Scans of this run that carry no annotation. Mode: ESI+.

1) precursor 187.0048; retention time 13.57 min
strong (>30%): 163.9894
medium (5-30%): 187.0039 124.9596 173.9860 178.0763 135.9712 117.9602 116.9504 111.1512 163.9667 175.0986 124.0184 125.0813 181.9826 115.9647 128.0419 159.0637 165.9702 143.9776 152.9762 124.0828 142.9895 164.9893 175.0259 177.0885
weak (<5%): 174.9907

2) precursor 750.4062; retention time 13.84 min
strong (>30%): 709.3784 710.3831
medium (5-30%): 711.3813 712.3802 331.1464 693.3435 694.3470
weak (<5%): 487.1761 489.1786 695.3516 315.0580 251.0865 695.3256 696.3407 273.8945 191.1451 369.1468

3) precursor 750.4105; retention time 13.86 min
strong (>30%): 709.3796 711.3799 710.3824
medium (5-30%): 712.3826 693.3503 331.1479 695.3520
weak (<5%): 694.3466 387.2064 653.3175

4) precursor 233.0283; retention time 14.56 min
strong (>30%): 173.9906
medium (5-30%): 160.9695 172.9975 150.9764 187.8845 148.9731 210.8970 147.9760 159.9719 191.9926 210.9171 171.9965 197.8739 141.9974 176.1447 187.0987 220.8856 200.1370 209.0193
weak (<5%): 171.8584

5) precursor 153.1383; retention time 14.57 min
strong (>30%): 153.1393
weak (<5%): 87.9770

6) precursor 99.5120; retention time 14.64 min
strong (>30%): 88.0028 97.0095 98.0069 89.0026
medium (5-30%): 78.9977 87.0058 79.9952 96.0085
weak (<5%): 76.9285

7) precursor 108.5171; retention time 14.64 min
strong (>30%): 98.0146
medium (5-30%): 88.0056 87.0028

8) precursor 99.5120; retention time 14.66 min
strong (>30%): 97.0093 88.0043 98.0054
medium (5-30%): 89.0033 78.9995
weak (<5%): 83.9951 80.0000

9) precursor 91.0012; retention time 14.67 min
strong (>30%): 88.0043 89.0006
medium (5-30%): 78.9990 79.9967
weak (<5%): 79.0222 84.9943 77.9388

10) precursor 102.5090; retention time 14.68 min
strong (>30%): 91.0014 88.0230 91.9976
medium (5-30%): 79.0182 100.0066 81.9954 98.9436 91.9482 97.0274 74.9377 74.9275 87.9898 101.0054 91.0471 92.9972
weak (<5%): 93.9543

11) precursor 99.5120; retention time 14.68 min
strong (>30%): 88.0057 97.0106 87.0032
medium (5-30%): 98.0113 91.9991 96.0099 97.1336 96.9952 96.8556

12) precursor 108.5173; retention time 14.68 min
strong (>30%): 87.0043 98.0135 96.0093
medium (5-30%): 86.0065 99.9458 77.9979 80.9312 100.9363 77.0004

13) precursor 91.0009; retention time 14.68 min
strong (>30%): 88.0035 89.0012 78.9983
medium (5-30%): 79.9955 80.9374 79.0165 78.9671

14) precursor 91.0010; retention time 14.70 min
strong (>30%): 88.0038 78.9992 88.9990
medium (5-30%): 88.0219 87.0051 79.9983 89.0394 77.9983

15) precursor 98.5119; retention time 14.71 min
strong (>30%): 87.0034 96.0093 88.0032 86.0069
medium (5-30%): 97.0087 77.9986 90.0120

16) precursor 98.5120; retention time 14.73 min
strong (>30%): 87.0043 97.0090 77.9987 96.0087
medium (5-30%): 77.0013 82.9924 88.9529

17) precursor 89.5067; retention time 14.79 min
strong (>30%): 87.0035
medium (5-30%): 77.9993 82.9957

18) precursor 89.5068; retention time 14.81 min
strong (>30%): 87.0036
medium (5-30%): 77.9975 86.0055 88.0054
weak (<5%): 82.9965

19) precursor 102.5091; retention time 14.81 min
strong (>30%): 79.0190 88.0222
medium (5-30%): 97.0261 89.0219 84.9370 83.0039 92.0001 90.9491 100.0330 90.9969
weak (<5%): 89.9576

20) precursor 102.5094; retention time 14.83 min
strong (>30%): 88.0227 79.0172
medium (5-30%): 97.0283 91.0277 88.0598 100.9943 91.0006

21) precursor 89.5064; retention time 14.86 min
strong (>30%): 87.0038
medium (5-30%): 77.9973
weak (<5%): 86.0067 82.9968

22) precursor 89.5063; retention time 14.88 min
strong (>30%): 87.0038 77.9985
medium (5-30%): 86.0067

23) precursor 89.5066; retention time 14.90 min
strong (>30%): 87.0034
medium (5-30%): 77.9981
weak (<5%): 86.0073

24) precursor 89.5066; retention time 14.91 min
strong (>30%): 87.0037
medium (5-30%): 77.9985 86.0061
weak (<5%): 82.9964

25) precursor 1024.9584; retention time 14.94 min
strong (>30%): 1001.9382 1002.9380 1003.9470
medium (5-30%): 1024.9598 635.5852 1004.9368 1004.0952 677.9854 1011.9713 895.1481 788.5511 1011.9225 848.9149 651.5797 287.9992 309.9851 335.8697 338.1846 673.9045 100.1125 407.9073 1013.8882 676.0265 317.8805 757.5311 950.4013 328.8573 888.9137

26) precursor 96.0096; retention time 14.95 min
strong (>30%): 87.0040
medium (5-30%): 77.9987 96.0088 88.0043 78.9999
weak (<5%): 86.0093 82.9977 81.9954

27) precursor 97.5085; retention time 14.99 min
strong (>30%): 87.0044 82.9965
medium (5-30%): 77.9997 96.0083 83.9942 88.0086 92.9975 82.9683 88.9498 81.9371 77.0008
weak (<5%): 87.1044 84.8700

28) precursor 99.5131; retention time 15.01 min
strong (>30%): 87.0043 96.0089 77.9988
medium (5-30%): 82.9952 86.0074 90.9546 79.0025
weak (<5%): 89.0020 90.9431 97.0066 85.0073 88.0031 95.0132

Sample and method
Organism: Citrus sinensis
Mass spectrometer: maXis 4G
Study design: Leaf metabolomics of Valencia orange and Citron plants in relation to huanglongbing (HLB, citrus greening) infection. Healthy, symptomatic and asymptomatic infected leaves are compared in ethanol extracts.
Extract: ethanol
Material: leaf
Strain: Valencia orange
Title: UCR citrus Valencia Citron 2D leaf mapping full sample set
